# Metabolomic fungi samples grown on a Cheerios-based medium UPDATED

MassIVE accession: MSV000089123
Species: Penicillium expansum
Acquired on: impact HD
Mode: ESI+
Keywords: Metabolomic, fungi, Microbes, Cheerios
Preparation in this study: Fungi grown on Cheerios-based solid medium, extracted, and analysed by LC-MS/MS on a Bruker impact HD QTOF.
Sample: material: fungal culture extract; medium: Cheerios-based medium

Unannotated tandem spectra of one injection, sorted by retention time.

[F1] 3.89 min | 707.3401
231.1009 (7)  259.0977 (15)  277.1068 (5)  286.1173 (4)  289.1403 (12)  291.1530 (5)
293.1362 (5)  293.1730 (12)  299.0878 (13)  300.0919 (4)  317.1385 (4)  419.2072 (100)
420.2097 (26)  421.2164 (6)  441.1891 (72)  442.1935 (22)  443.1994 (4)  664.2761 (4)

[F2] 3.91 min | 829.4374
139.0380 (5)  217.0849 (3)  231.1013 (18)  232.1044 (3)  259.0962 (50)  260.1005 (10)
271.1336 (3)  277.1072 (6)  281.1178 (4)  299.1279 (35)  300.1317 (6)  317.1389 (11)
341.1730 (5)  383.1851 (4)  419.2066 (100)  420.2101 (24)  421.2138 (5)  441.1890 (7)

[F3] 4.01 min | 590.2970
123.0406 (11)  137.0563 (7)  318.1446 (9)  334.0956 (7)  436.1974 (7)  445.1861 (9)
447.1984 (11)  490.2096 (100)  491.2118 (34)  492.1511 (8)  492.2247 (65)  493.2326 (13)
544.2641 (8)  544.2915 (8)  559.2808 (40)  560.2857 (24)  561.2969 (26)  562.3032 (7)

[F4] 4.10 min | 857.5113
259.0984 (2)  393.2545 (2)  419.2063 (3)  433.2202 (2)  441.1878 (34)  442.1933 (8)
451.2934 (3)  452.2987 (4)  540.2159 (3)  619.3439 (25)  620.3449 (7)  728.4333 (25)
729.4388 (11)  730.4338 (3)  746.4426 (57)  747.4480 (26)  748.4487 (4)  857.5128 (100)

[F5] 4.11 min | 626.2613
97.0644 (5)  123.0414 (12)  123.0797 (6)  181.0840 (7)  183.0621 (5)  195.0990 (5)
197.0774 (5)  267.1190 (7)  281.1374 (5)  323.1537 (7)  351.1819 (4)  355.1765 (5)
383.1714 (5)  541.0093 (8)  622.0309 (5)  623.0326 (100)  624.0335 (32)  626.2607 (29)

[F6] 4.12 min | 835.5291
72.0805 (5)  100.1116 (15)  139.0380 (9)  231.1014 (10)  259.0964 (19)  277.1078 (8)
283.0603 (8)  296.1967 (21)  299.1268 (10)  324.1917 (19)  325.1936 (4)  419.2067 (30)
420.2111 (7)  451.2918 (100)  452.2953 (32)  453.2969 (3)  535.1986 (4)  540.2244 (10)

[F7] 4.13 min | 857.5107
202.0503 (5)  259.0973 (7)  299.0918 (4)  321.1265 (4)  408.2176 (7)  419.2105 (5)
441.1879 (81)  442.1931 (16)  540.2208 (32)  541.2324 (10)  619.3449 (24)  620.3472 (8)
728.4332 (29)  729.4338 (9)  746.4431 (52)  747.4439 (28)  748.4518 (6)  857.5106 (100)

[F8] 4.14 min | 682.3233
123.0794 (14)  137.0563 (18)  181.0863 (15)  202.0495 (100)  266.0808 (15)  291.1117 (29)
346.1459 (18)  374.1736 (16)  386.1804 (15)  388.1891 (19)  389.2012 (14)  404.1862 (47)
405.1852 (13)  464.2082 (21)  524.2299 (41)  542.2383 (22)  582.2336 (31)  651.3026 (27)

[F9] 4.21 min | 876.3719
202.0489 (2)  266.0800 (1)  386.1742 (3)  404.1851 (1)  446.1963 (1)  506.2163 (1)
566.2379 (7)  567.2407 (3)  584.2488 (100)  584.5708 (1)  584.9344 (1)  585.2514 (51)
586.2540 (11)  587.2569 (2)

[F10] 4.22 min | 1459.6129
386.1744 (1)  506.2164 (2)  566.2379 (27)  567.2406 (9)  568.2439 (2)  584.2485 (100)
585.2513 (36)  586.2539 (8)  587.2570 (1)  1167.4890 (1)

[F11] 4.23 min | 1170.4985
185.1314 (1)  202.0489 (3)  266.0804 (3)  386.1741 (5)  387.1776 (2)  404.1842 (2)
446.1949 (2)  506.2165 (3)  566.2377 (16)  567.2407 (6)  568.2440 (1)  584.2488 (100)
584.5703 (1)  584.9344 (1)  585.2513 (56)  586.2540 (12)  587.2569 (2)

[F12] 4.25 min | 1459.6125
266.0808 (1)  386.1759 (2)  446.1980 (2)  506.2178 (2)  566.2386 (23)  567.2410 (8)
568.2468 (2)  584.2492 (100)  585.2524 (34)  586.2556 (8)  587.2582 (1)

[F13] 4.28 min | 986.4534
151.0755 (6)  221.0788 (9)  283.1331 (32)  301.1429 (75)  302.1479 (15)  311.1660 (7)
367.1898 (15)  403.2120 (79)  404.2149 (20)  424.1731 (8)  492.2399 (50)  493.2368 (22)
494.2453 (9)  524.2271 (9)  566.2321 (11)  584.2502 (100)  585.2540 (24)  586.2472 (7)

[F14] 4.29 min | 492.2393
162.0298 (5)  163.0607 (7)  191.0562 (17)  192.0635 (20)  193.0703 (7)  230.0965 (4)
232.1118 (100)  233.1147 (19)  244.1117 (4)  257.1191 (5)  258.1264 (6)  300.1743 (79)
301.1782 (20)  424.1769 (98)  425.1795 (31)  426.1835 (4)  436.1765 (4)  492.2395 (40)

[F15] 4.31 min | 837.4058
125.0950 (17)  139.0382 (28)  231.1022 (26)  259.0958 (35)  277.1068 (63)  299.1284 (16)
357.1342 (32)  383.1498 (100)  384.1520 (25)  419.2070 (57)  420.2090 (15)  526.2429 (48)
527.2455 (16)  535.1965 (48)  553.2066 (60)  554.2083 (14)  695.3083 (26)  696.3073 (17)

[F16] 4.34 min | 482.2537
95.0847 (2)  106.0295 (3)  107.0848 (2)  121.1005 (3)  123.0407 (3)  133.0999 (2)
135.1158 (4)  147.1157 (2)  148.0379 (14)  149.1308 (2)  160.0386 (2)  190.0528 (2)
191.1791 (7)  202.0491 (89)  203.0534 (12)  204.0618 (2)  392.2223 (3)  482.2536 (100)

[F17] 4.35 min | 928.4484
139.0373 (8)  202.0483 (6)  221.0811 (4)  283.1309 (11)  301.1432 (24)  302.1443 (5)
311.1620 (3)  367.1897 (10)  388.1898 (3)  403.2119 (100)  404.2155 (24)  410.2367 (3)
508.2337 (5)  526.2433 (43)  527.2464 (14)  528.2472 (3)  584.2490 (11)  585.2518 (4)

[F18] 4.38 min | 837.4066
202.0496 (16)  231.1016 (9)  243.1018 (36)  259.0966 (17)  277.1100 (10)  299.1276 (9)
419.2076 (45)  420.2108 (15)  466.2240 (18)  488.1196 (10)  542.2380 (37)  598.2661 (100)
599.2671 (25)  648.2401 (13)  736.2636 (20)  737.2620 (22)  805.3298 (17)  806.3337 (11)

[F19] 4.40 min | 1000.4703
139.0376 (2)  202.0490 (2)  283.1335 (6)  285.1481 (2)  301.1438 (8)  302.1477 (1)
311.1641 (3)  367.1914 (6)  403.2122 (45)  404.2150 (12)  405.2177 (2)  568.2546 (100)
569.2576 (35)  570.2618 (6)  580.2540 (2)  598.2649 (24)  599.2684 (9)  600.2723 (2)

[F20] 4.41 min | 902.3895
148.0386 (2)  202.0508 (4)  265.1240 (1)  266.0813 (1)  305.1295 (6)  318.1118 (1)
335.2189 (1)  337.1584 (2)  386.1758 (3)  404.1845 (1)  568.2546 (78)  569.2581 (33)
570.2610 (8)  571.2609 (1)  580.2576 (2)  598.2650 (100)  599.2692 (36)  600.2722 (7)

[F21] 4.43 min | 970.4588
139.0388 (6)  283.1321 (20)  284.1346 (3)  285.1497 (3)  301.1441 (15)  302.1462 (4)
305.1266 (3)  311.1647 (8)  367.1906 (17)  368.1938 (4)  385.1969 (3)  398.2414 (3)
403.2114 (60)  404.2151 (14)  568.2549 (100)  569.2584 (35)  570.2612 (7)  598.2686 (3)

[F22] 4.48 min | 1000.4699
139.0387 (4)  205.0854 (2)  283.1330 (8)  284.1366 (2)  285.1485 (2)  301.1435 (14)
302.1469 (3)  311.1645 (3)  367.1910 (8)  368.1957 (2)  385.2013 (2)  403.2123 (100)
404.2155 (25)  405.2181 (4)  580.2554 (2)  598.2656 (28)  599.2682 (11)  600.2718 (2)

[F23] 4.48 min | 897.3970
202.0484 (2)  311.1631 (1)  373.2024 (2)  386.1763 (2)  508.2333 (2)  526.2437 (34)
527.2476 (9)  528.2483 (1)  580.2559 (4)  598.2657 (100)  599.2692 (32)  600.2724 (7)
601.2753 (1)

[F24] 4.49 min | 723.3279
139.0388 (9)  231.1015 (11)  259.0966 (14)  277.1063 (11)  291.1234 (47)  292.1262 (8)
301.1440 (8)  305.1287 (72)  306.1315 (12)  321.1246 (9)  403.2124 (28)  433.2254 (6)
526.2442 (100)  527.2480 (28)  581.2286 (54)  582.2332 (21)  598.2642 (12)  723.3340 (8)

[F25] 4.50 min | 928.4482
139.0383 (5)  283.1324 (9)  284.1361 (2)  285.1474 (3)  301.1437 (19)  302.1472 (3)
311.1642 (5)  367.1913 (9)  368.1946 (2)  385.1999 (2)  401.1968 (4)  403.2118 (100)
404.2150 (25)  405.2171 (4)  508.2330 (3)  526.2436 (39)  527.2477 (12)  528.2510 (2)

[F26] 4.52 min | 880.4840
202.0483 (6)  203.1416 (2)  266.0821 (4)  269.1186 (3)  299.1628 (2)  355.1915 (5)
386.1730 (4)  404.1819 (4)  508.2335 (2)  510.2490 (81)  511.2529 (25)  512.2563 (4)
526.2447 (29)  527.2457 (6)  584.2485 (19)  585.2550 (6)  862.4801 (2)  880.4859 (100)

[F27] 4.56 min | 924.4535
119.0850 (15)  120.0884 (2)  135.0799 (5)  189.1635 (1)  202.0498 (3)  281.1387 (2)
415.2123 (4)  416.2157 (1)  417.2271 (1)  510.2491 (100)  511.2526 (31)  512.2552 (5)

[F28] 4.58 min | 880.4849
185.1310 (2)  202.0488 (4)  266.0830 (4)  386.1756 (4)  387.1754 (2)  404.1864 (4)
446.1952 (2)  510.2484 (13)  511.2548 (3)  540.2570 (2)  582.2722 (7)  583.2732 (2)
584.2477 (17)  585.2521 (6)  862.4785 (2)  863.4795 (2)  878.4637 (1)  880.4854 (100)

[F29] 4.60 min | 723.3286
125.0949 (10)  139.0382 (23)  187.0865 (10)  203.1054 (8)  231.1015 (41)  255.0767 (10)
259.0970 (75)  277.1063 (17)  299.1271 (20)  305.1289 (100)  306.1324 (19)  317.1378 (8)
335.1025 (8)  367.1298 (68)  368.1325 (18)  419.2058 (34)  420.2107 (8)  723.3274 (8)

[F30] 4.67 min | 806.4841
123.0400 (4)  189.1620 (6)  202.0495 (13)  319.1427 (21)  330.1300 (16)  331.1281 (6)
339.1341 (43)  340.1380 (11)  348.1398 (32)  349.1420 (7)  489.2014 (9)  489.7000 (6)
498.2006 (5)  499.2114 (5)  510.2495 (32)  511.2534 (8)  582.2749 (6)  806.4844 (100)
